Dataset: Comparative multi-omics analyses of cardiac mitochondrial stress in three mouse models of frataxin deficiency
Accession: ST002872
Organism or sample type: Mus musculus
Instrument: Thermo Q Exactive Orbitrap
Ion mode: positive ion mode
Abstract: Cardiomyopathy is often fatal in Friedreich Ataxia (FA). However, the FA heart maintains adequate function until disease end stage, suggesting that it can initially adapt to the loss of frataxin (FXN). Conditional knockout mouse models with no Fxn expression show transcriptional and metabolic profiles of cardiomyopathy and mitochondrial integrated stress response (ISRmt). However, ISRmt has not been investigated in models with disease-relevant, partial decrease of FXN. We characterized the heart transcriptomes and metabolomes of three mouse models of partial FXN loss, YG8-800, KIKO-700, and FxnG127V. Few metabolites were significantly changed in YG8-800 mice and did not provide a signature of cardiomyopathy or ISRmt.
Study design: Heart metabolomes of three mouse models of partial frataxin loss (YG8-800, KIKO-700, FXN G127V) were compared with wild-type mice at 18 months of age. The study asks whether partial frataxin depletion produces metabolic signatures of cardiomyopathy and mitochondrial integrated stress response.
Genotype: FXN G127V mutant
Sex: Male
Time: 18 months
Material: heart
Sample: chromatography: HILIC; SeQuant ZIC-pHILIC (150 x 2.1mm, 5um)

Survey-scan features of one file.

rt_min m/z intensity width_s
10.67 114.071 1.6e5 13
10.67 225.072 1.5e5 58
10.67 87.044 1.3e5 12
10.67 543.175 1.2e5 13
10.67 180.045 1.1e5 21
10.67 207.078 9.2e4 6
10.67 142.087 9.1e4 18
10.67 152.082 7.8e4 29
10.67 213.160 7.7e4 27
10.67 102.074 7.2e4 11
10.67 159.100 6.6e4 11
10.67 168.077 6.6e4 28
10.67 111.092 4.9e4 15
10.67 226.050 3.6e4 10
10.70 154.134 2.1e5 11
10.70 273.108 1.3e5 13
10.70 230.140 1.2e5 80
10.70 359.193 9.5e4 31
10.70 223.058 8.9e4 26
10.70 171.138 8.2e4 21
10.70 147.062 8.0e4 9
10.70 419.088 7.7e4 9
10.70 358.197 7.1e4 16
10.70 274.092 6.7e4 12
10.70 574.095 6.5e4 8
10.70 150.091 5.2e4 25
10.72 544.104 1.1e5 9
10.72 794.130 9.8e4 6
10.72 112.039 8.9e4 35
10.72 525.044 7.7e4 5
10.72 774.079 7.3e4 6
10.72 419.075 5.0e4 9
10.72 267.076 4.9e4 17
10.72 294.073 4.3e4 5
10.72 103.131 4.0e4 7
10.74 201.054 1.1e5 10
10.74 508.106 8.6e4 7
10.74 435.053 8.3e4 11
10.74 633.120 6.6e4 5
10.74 112.087 6.2e4 33
10.74 218.102 5.8e4 22
10.74 106.086 5.7e4 23
10.74 163.050 4.9e4 29
10.74 199.127 4.7e4 12
10.74 291.155 4.2e4 5
10.74 122.060 4.2e4 7
10.76 231.109 1.5e5 7
10.76 203.114 1.1e5 16
10.76 169.986 1.1e5 16
10.76 358.164 1.0e5 18
10.76 183.087 8.0e4 7
10.76 215.158 6.1e4 27
10.76 186.088 5.7e4 13
10.76 177.066 5.3e4 32
10.76 180.066 5.3e4 43
10.76 259.191 4.9e4 19
10.76 126.103 4.8e4 20
10.76 333.177 4.4e4 12
10.76 225.087 4.2e4 10
10.76 153.139 3.1e4 5
10.78 367.121 2.4e5 12
10.78 914.147 1.9e5 10
10.78 936.127 1.2e5 7
10.78 258.076 1.0e5 10
10.78 225.054 7.6e4 12
10.78 140.082 6.9e4 34
10.78 73.900 6.5e4 9
10.78 182.081 6.5e4 32
10.78 187.072 5.5e4 12
10.78 74.024 4.1e4 12
10.78 185.022 4.0e4 17
10.78 198.168 3.9e4 23
10.80 291.119 2.1e5 21
10.80 170.058 2.1e5 16
10.80 219.098 1.0e5 10
10.80 157.061 9.0e4 12
10.80 114.063 8.7e4 20
10.80 132.071 6.7e4 9
10.80 140.034 5.6e4 29
10.80 178.050 4.9e4 10
10.80 362.166 3.7e4 10
10.80 304.150 3.7e4 5
10.82 349.118 1.9e5 21
10.82 298.088 7.1e4 10
10.82 333.086 6.8e4 20
10.82 134.058 6.6e4 15
10.82 247.129 5.7e4 12
10.82 296.022 4.4e4 9
10.82 145.134 4.3e4 21
10.82 248.035 3.9e4 7
10.82 595.168 3.6e4 9
10.82 327.008 3.4e4 25
10.84 116.034 2.6e5 11
10.84 542.069 2.5e5 10
10.84 811.113 2.4e5 11
10.84 73.788 2.4e5 11
10.84 230.096 1.5e5 16
10.84 233.113 1.2e5 9
10.84 73.901 1.1e5 9
10.84 337.197 9.1e4 14
10.84 304.096 8.4e4 11
10.84 737.614 8.4e4 9
10.84 288.119 8.1e4 12
10.84 428.037 8.1e4 11
10.84 154.050 7.5e4 54
10.84 227.125 6.7e4 12
10.84 800.122 6.3e4 6
10.84 185.092 5.2e4 22
10.84 116.107 5.0e4 48
10.84 215.051 4.6e4 9
10.84 621.042 4.3e4 6
10.84 170.081 4.2e4 16
10.84 210.076 4.1e4 14
10.84 372.050 3.8e4 7
10.84 124.051 2.9e4 10
10.84 178.086 2.9e4 11
10.86 161.129 2.4e5 16
10.86 258.110 1.8e5 19
10.86 675.102 1.8e5 10
10.86 231.098 1.5e5 20
10.86 76.041 9.5e4 9
10.86 164.082 9.5e4 20
10.86 213.094 7.3e4 14
10.86 199.039 7.0e4 27
10.86 177.025 6.3e4 9
10.86 724.083 6.2e4 7
10.86 269.136 4.9e4 11
10.86 248.124 4.5e4 5
10.86 524.058 4.0e4 7
10.86 216.087 3.5e4 20
10.88 228.098 2.8e5 12
10.88 338.156 2.4e5 12
10.88 266.123 2.4e5 14
10.88 181.108 1.7e5 11
10.88 664.140 1.3e5 10
10.88 204.134 1.2e5 15
10.88 99.055 1.1e5 38
10.88 244.166 1.1e5 17
10.88 323.182 1.0e5 14
10.88 209.104 8.2e4 9
10.88 329.149 8.1e4 14
10.88 157.074 8.0e4 20
10.88 683.091 7.7e4 7
10.88 276.067 7.1e4 9
10.88 119.059 7.0e4 26
10.88 148.097 5.7e4 22
10.88 161.092 5.7e4 21
10.88 241.155 5.6e4 28
10.88 288.106 5.1e4 11
10.88 124.052 4.5e4 16
10.88 199.108 4.4e4 27
10.88 128.082 4.4e4 26
10.88 200.008 4.2e4 15
10.88 122.071 4.1e4 12
10.88 188.092 3.7e4 16
10.88 180.077 3.5e4 11
10.88 401.215 3.2e4 6
10.88 173.129 3.0e4 11
10.90 155.043 2.3e5 12
10.90 198.089 2.1e5 14
10.90 239.139 1.4e5 21
10.90 163.071 1.3e5 15
10.90 329.193 1.0e5 14
10.90 879.173 9.3e4 5
10.90 438.202 8.4e4 10
10.90 132.072 7.0e4 15
10.90 246.156 6.9e4 11
10.90 351.535 6.0e4 7
10.90 72.081 5.6e4 29
10.90 708.080 5.1e4 9
10.90 342.140 4.8e4 12
10.90 253.061 4.4e4 9
10.90 234.098 4.3e4 25
10.90 234.087 4.2e4 9
10.90 123.051 4.2e4 11
10.90 174.113 3.1e4 11
10.92 249.096 2.6e5 9
10.92 150.076 1.9e5 12
10.92 228.111 1.5e5 10
10.92 309.166 1.0e5 16
10.92 270.148 9.1e4 17
10.92 320.091 7.6e4 12
10.92 158.165 7.5e4 29
10.92 172.116 6.6e4 26
10.92 175.119 6.2e4 19
10.92 222.113 3.4e4 10
10.92 235.051 3.3e4 6
10.94 238.045 2.3e5 7
10.94 229.155 2.1e5 15
10.94 365.106 1.9e5 12
10.94 160.133 1.7e5 7
10.94 104.107 1.6e5 28
10.94 234.077 1.6e5 12
10.94 333.169 1.3e5 14
10.94 323.145 5.8e4 11
10.94 343.165 5.6e4 15
10.94 172.072 5.4e4 15
10.94 229.067 5.0e4 6
10.94 199.057 5.0e4 15
10.94 175.108 4.9e4 21
